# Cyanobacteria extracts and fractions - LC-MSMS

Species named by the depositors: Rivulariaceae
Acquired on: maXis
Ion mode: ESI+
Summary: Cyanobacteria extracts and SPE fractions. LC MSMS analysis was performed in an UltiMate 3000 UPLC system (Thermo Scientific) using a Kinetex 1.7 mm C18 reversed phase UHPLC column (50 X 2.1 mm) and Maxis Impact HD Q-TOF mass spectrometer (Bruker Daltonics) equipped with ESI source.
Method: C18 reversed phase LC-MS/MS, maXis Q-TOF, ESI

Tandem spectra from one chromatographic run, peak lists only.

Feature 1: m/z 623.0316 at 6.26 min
(289.930,41) (331.943,70) (351.949,54) (393.963,179) (413.971,90) (415.967,106) (455.982,147) (457.980,51) (475.989,170) (477.986,305) (540.004,862) (541.005,97) (558.015,270) (623.032,1000)

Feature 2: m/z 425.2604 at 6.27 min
(105.043,47) (116.029,16) (119.056,17) (131.064,16) (135.095,23) (147.098,23) (161.111,20) (187.094,21) (209.051,16) (220.919,28) (247.116,19) (260.096,19) (267.192,24) (287.149,33) (303.148,17) (327.180,16) (339.149,23) (341.170,24) (344.195,17) (383.212,241) (384.218,58) (385.225,65) (386.120,27) (387.120,16) (387.212,18) (414.774,17) (423.275,28) (425.260,1000)

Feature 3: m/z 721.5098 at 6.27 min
(341.170,8) (391.236,5) (721.510,1000)

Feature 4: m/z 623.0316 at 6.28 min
(289.931,50) (331.945,77) (351.953,54) (353.947,36) (393.962,151) (413.971,120) (415.967,98) (455.982,148) (457.980,56) (475.989,178) (477.984,269) (540.005,808) (541.006,82) (558.015,244) (623.031,1000)

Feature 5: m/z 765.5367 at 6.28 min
(272.189,5) (300.183,10) (301.191,6) (362.234,6) (391.240,7) (413.274,11) (425.263,53) (426.267,11) (765.538,1000)

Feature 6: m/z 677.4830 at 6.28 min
(137.072,9) (184.053,10) (341.165,6) (675.425,5) (677.482,1000)

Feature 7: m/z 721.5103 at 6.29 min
(721.510,1000)

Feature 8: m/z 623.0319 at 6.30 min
(289.929,49) (331.943,65) (351.952,51) (353.948,42) (393.963,172) (413.970,91) (415.966,94) (455.982,158) (457.978,41) (475.991,157) (477.986,303) (540.004,835) (541.006,110) (558.014,267) (623.032,1000)

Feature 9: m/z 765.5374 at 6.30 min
(284.020,6) (362.233,6) (425.262,17) (763.504,6) (765.537,1000)

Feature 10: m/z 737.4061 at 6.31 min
(111.015,9) (127.011,7) (142.041,5) (155.046,6) (156.055,15) (171.043,12) (186.064,7) (199.074,19) (200.084,9) (215.069,9) (218.059,5) (232.076,6) (243.108,6) (287.134,15) (313.262,8) (425.261,25) (698.202,39) (699.213,15) (700.206,28) (701.199,9) (702.197,7) (734.180,24) (735.192,20) (735.515,26) (737.405,1000)

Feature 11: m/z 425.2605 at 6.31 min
(79.022,37) (121.075,37) (129.047,38) (133.075,35) (147.096,61) (159.097,40) (220.921,40) (263.079,36) (273.145,34) (287.149,53) (303.152,31) (369.292,36) (383.213,223) (384.215,82) (387.240,33) (423.174,33) (423.243,46) (425.261,1000)

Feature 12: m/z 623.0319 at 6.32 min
(269.923,39) (289.931,55) (331.944,83) (351.951,81) (353.946,37) (373.957,40) (393.964,198) (395.960,40) (413.972,110) (415.967,118) (455.982,150) (457.979,59) (475.990,166) (477.986,324) (478.986,41) (540.005,834) (541.009,99) (558.016,243) (621.396,38) (623.032,1000)

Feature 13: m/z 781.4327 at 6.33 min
(111.014,8) (155.045,9) (156.051,6) (170.071,5) (171.042,9) (183.081,6) (199.074,5) (215.073,6) (243.102,12) (259.101,7) (261.080,6) (298.173,6) (303.132,8) (307.212,6) (313.257,6) (331.164,12) (347.156,6) (383.243,8) (425.259,8) (779.555,82) (781.432,1000)

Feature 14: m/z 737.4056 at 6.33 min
(127.011,7) (142.037,6) (155.044,5) (156.053,11) (171.042,19) (185.060,5) (186.065,11) (199.076,17) (200.082,9) (215.074,8) (243.103,7) (244.112,5) (271.135,5) (287.135,12) (313.264,5) (698.208,7) (700.200,8) (734.185,6) (734.490,6) (735.186,5) (735.519,10) (737.404,1000)

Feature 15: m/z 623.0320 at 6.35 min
(125.966,38) (289.931,62) (290.917,43) (331.944,101) (351.951,71) (353.947,53) (393.964,176) (395.961,46) (413.970,127) (415.967,127) (455.981,180) (457.979,54) (475.989,160) (477.985,302) (540.004,890) (541.007,100) (558.015,312) (621.401,174) (623.032,1000)

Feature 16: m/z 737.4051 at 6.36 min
(140.084,14) (155.047,22) (156.052,25) (171.042,13) (185.063,17) (186.068,27) (199.077,40) (215.078,20) (259.174,24) (287.135,40) (303.133,13) (313.263,15) (325.221,18) (384.122,11) (512.334,12) (525.546,12) (643.401,14) (698.207,21) (700.226,36) (701.203,15) (702.446,35) (702.944,49) (703.450,23) (704.404,12) (734.495,123) (735.404,23) (735.499,72) (737.407,1000)

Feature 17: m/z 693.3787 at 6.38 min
(121.076,18) (127.011,29) (131.063,18) (142.038,36) (155.045,24) (156.058,33) (168.080,25) (200.082,25) (223.076,17) (243.103,22) (282.006,51) (355.226,18) (359.206,23) (365.187,20) (370.170,19) (374.297,74) (379.201,27) (417.207,23) (456.236,19) (465.255,17) (644.849,20) (653.339,34) (658.421,485) (658.921,180) (659.423,89) (659.931,69) (691.458,98) (693.378,1000)

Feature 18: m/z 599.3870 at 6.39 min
(85.071,6) (105.043,16) (133.063,14) (271.139,15) (333.197,6) (375.211,7) (552.264,8) (596.259,32) (596.326,9) (596.382,13) (596.887,5) (597.256,10) (597.377,9) (599.387,1000)

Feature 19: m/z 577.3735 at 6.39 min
(89.031,10) (133.060,8) (574.363,6) (574.868,6) (575.352,6) (577.373,1000)

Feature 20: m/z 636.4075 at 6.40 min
(89.031,7) (133.061,7) (142.064,7) (166.069,5) (177.092,8) (579.346,5) (599.389,27) (599.889,20) (600.389,11) (633.397,12) (633.899,6) (634.405,6) (636.406,1000)

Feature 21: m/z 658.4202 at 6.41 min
(133.060,14) (150.070,7) (177.093,14) (229.984,8) (621.403,37) (621.901,27) (622.407,21) (622.881,6) (655.403,23) (655.865,8) (655.897,10) (656.367,20) (656.414,13) (656.505,13) (656.870,9) (658.420,1000)

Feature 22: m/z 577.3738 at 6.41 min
(133.062,8) (574.362,16) (574.866,8) (577.373,1000)

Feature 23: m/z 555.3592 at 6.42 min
(133.063,6) (485.107,9) (552.349,11) (552.855,15) (553.345,9) (555.359,1000)

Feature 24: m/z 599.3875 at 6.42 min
(89.032,5) (133.062,10) (144.054,6) (177.093,8) (236.133,14) (333.185,6) (533.346,9) (541.323,7) (596.378,8) (596.883,9) (597.390,10) (599.386,1000)

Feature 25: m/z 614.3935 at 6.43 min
(89.031,8) (133.062,9) (144.054,6) (177.092,5) (577.371,19) (577.873,15) (611.380,14) (611.887,9) (614.393,1000)

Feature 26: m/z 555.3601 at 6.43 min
(89.032,6) (133.063,5) (485.113,6) (552.352,17) (552.857,6) (555.359,1000)

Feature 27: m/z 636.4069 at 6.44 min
(133.061,14) (166.069,6) (177.094,7) (199.075,5) (221.129,7) (333.180,5) (377.206,7) (485.117,6) (533.354,7) (591.408,5) (592.379,9) (599.389,68) (599.889,72) (600.392,24) (632.886,5) (633.153,6) (633.345,6) (633.395,18) (633.460,9) (633.909,9) (634.422,6) (634.455,7) (634.896,6) (636.406,1000)

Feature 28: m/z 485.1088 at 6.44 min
(86.063,24) (130.975,27) (233.148,24) (309.122,24) (361.173,24) (485.110,1000)

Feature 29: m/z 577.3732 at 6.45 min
(89.031,7) (133.063,9) (574.367,11) (574.867,10) (577.373,1000)

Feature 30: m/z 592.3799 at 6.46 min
(133.062,12) (555.359,36) (555.862,24) (589.371,15) (589.870,7) (592.378,1000)

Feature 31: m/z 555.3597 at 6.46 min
(133.060,6) (552.349,9) (552.847,7) (555.359,1000)

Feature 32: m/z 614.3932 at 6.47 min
(89.030,10) (119.058,6) (133.061,16) (159.097,6) (166.071,7) (175.072,10) (177.094,12) (185.112,6) (210.099,10) (237.147,7) (337.171,7) (340.875,8) (355.181,7) (501.071,7) (523.784,7) (542.361,8) (553.327,16) (555.368,7) (571.136,8) (577.372,108) (577.876,53) (578.373,30) (578.884,8) (586.551,6) (591.427,8) (611.387,11) (611.878,8) (614.392,1000)

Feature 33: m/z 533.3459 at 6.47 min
(85.072,6) (89.030,6) (133.059,6) (236.135,23) (237.141,9) (262.912,7) (530.334,21) (530.438,45) (530.834,10) (531.339,6) (531.440,26) (533.346,1000)

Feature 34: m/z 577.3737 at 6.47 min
(85.072,7) (133.062,17) (559.022,6) (573.684,5) (574.025,6) (574.364,14) (574.869,9) (575.373,7) (577.373,1000)

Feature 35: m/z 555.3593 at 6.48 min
(85.070,9) (121.040,14) (143.062,13) (145.078,10) (155.062,9) (157.080,11) (159.058,10) (159.091,9) (169.083,20) (171.099,18) (173.111,12) (196.107,10) (200.131,11) (203.088,10) (207.097,9) (209.113,9) (211.131,40) (221.119,9) (223.134,21) (249.149,12) (301.186,9) (460.397,45) (529.997,9) (552.343,17) (552.847,9) (553.329,23) (553.416,30) (555.360,1000)

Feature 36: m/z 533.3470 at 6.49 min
(85.069,13) (89.029,7) (117.065,11) (133.060,7) (166.070,8) (177.090,6) (194.914,14) (236.133,22) (262.906,12) (351.811,7) (481.222,6) (527.191,6) (529.995,32) (530.331,51) (530.438,41) (530.840,12) (531.385,23) (531.443,17) (531.735,8) (533.345,1000)

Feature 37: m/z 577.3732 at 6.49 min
(85.072,11) (89.031,18) (133.060,20) (199.191,10) (236.914,11) (304.893,9) (349.164,10) (419.851,8) (529.660,11) (558.687,18) (559.012,28) (574.018,53) (574.362,35) (574.855,11) (575.376,18) (575.868,11) (577.373,1000)

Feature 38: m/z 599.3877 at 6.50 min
(109.075,13) (133.062,36) (144.056,19) (167.084,12) (173.107,14) (221.139,15) (262.908,34) (277.125,12) (324.884,17) (333.190,13) (357.256,12) (426.747,13) (560.266,13) (573.369,38) (573.688,15) (596.272,13) (596.374,15) (597.375,24) (597.868,18) (599.386,1000)

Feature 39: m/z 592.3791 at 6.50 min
(89.031,37) (134.066,31) (194.913,37) (222.872,27) (262.907,47) (507.896,24) (513.361,60) (548.306,44) (555.362,156) (555.861,160) (556.358,34) (573.350,26) (573.684,79) (574.346,24) (589.323,27) (589.384,44) (589.437,38) (589.519,39) (590.408,32) (592.379,1000)

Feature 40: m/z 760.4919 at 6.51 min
(83.057,7) (85.072,12) (89.030,16) (99.088,9) (132.038,6) (133.064,21) (150.068,8) (168.082,14) (177.094,8) (199.191,19) (215.117,7) (243.095,9) (339.180,7) (368.257,7) (488.897,8) (694.456,12) (694.952,14) (757.478,10) (757.523,11) (757.999,6) (758.428,6) (758.484,13) (760.489,1000)

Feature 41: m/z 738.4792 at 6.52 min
(85.071,13) (99.088,6) (102.043,9) (131.045,6) (133.063,26) (140.085,18) (141.143,6) (170.099,7) (177.093,10) (199.184,9) (219.106,8) (257.238,9) (299.047,6) (439.256,6) (466.830,7) (645.854,8) (646.358,10) (647.353,8) (653.336,8) (672.445,7) (722.533,11) (723.528,18) (735.487,29) (735.998,7) (736.461,11) (738.477,1000)

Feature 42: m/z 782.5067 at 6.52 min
(85.071,18) (133.064,11) (139.123,7) (142.065,7) (150.073,10) (168.083,12) (177.092,13) (187.103,7) (188.082,9) (199.188,13) (226.939,14) (257.234,16) (334.160,12) (372.893,8) (378.902,8) (561.538,8) (697.353,7) (716.464,26) (716.963,20) (724.424,8) (758.432,7) (780.017,20) (780.521,13) (780.586,8) (780.896,9) (782.504,1000)

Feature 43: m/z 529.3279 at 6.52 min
(105.044,14) (133.059,25) (144.054,40) (159.095,14) (221.129,15) (230.143,17) (236.137,16) (262.113,14) (283.155,14) (324.880,19) (342.904,21) (527.323,101) (527.654,61) (529.329,1000)

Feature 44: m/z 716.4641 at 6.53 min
(85.073,6) (99.088,5) (133.062,20) (140.084,18) (150.069,18) (168.080,23) (170.092,5) (177.092,14) (199.186,7) (310.919,6) (334.171,6) (436.234,7) (608.399,9) (622.388,5) (713.457,10) (713.942,9) (713.976,12) (714.470,6) (716.464,1000)

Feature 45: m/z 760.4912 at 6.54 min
(85.071,12) (117.066,6) (133.061,9) (141.140,8) (168.080,9) (199.188,5) (308.726,5) (436.242,8) (607.887,5) (681.922,6) (694.451,10) (694.949,12) (695.452,5) (702.434,7) (724.448,5) (757.475,7) (758.003,8) (758.138,6) (758.511,10) (758.949,5) (760.490,1000)

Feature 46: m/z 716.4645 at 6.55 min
(85.070,6) (89.029,8) (133.062,23) (140.083,20) (141.141,6) (144.054,5) (150.069,10) (168.081,12) (177.091,11) (199.186,6) (334.168,7) (436.237,6) (713.448,9) (716.462,1000)

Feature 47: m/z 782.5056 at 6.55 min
(85.073,8) (89.031,8) (93.042,8) (133.062,14) (141.141,11) (173.075,7) (175.073,7) (187.117,8) (215.101,7) (257.235,8) (702.425,6) (716.464,29) (716.963,58) (717.470,12) (717.967,6) (721.025,7) (724.436,18) (746.473,9) (749.402,8) (749.975,7) (758.934,8) (779.491,16) (779.614,11) (780.041,15) (780.507,12) (780.542,13) (782.504,1000)

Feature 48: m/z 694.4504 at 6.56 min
(85.072,10) (87.016,8) (89.031,16) (133.062,29) (141.142,8) (142.065,6) (177.092,16) (199.187,10) (653.345,11) (691.448,11) (691.975,7) (694.450,1000)

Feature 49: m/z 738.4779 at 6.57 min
(85.071,8) (89.030,8) (133.060,10) (177.092,8) (199.187,5) (257.232,9) (735.467,6) (735.993,9) (736.512,6) (738.477,1000)

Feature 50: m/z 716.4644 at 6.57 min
(85.070,8) (89.030,8) (133.061,12) (168.080,9) (177.089,11) (714.479,6) (716.463,1000)

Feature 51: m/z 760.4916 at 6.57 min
(85.071,17) (89.032,5) (133.061,10) (141.142,7) (166.069,7) (177.090,7) (199.188,8) (257.233,6) (401.247,5) (694.452,21) (694.959,12) (717.469,5) (757.474,12) (758.008,6) (758.443,5) (758.514,13) (760.490,1000)
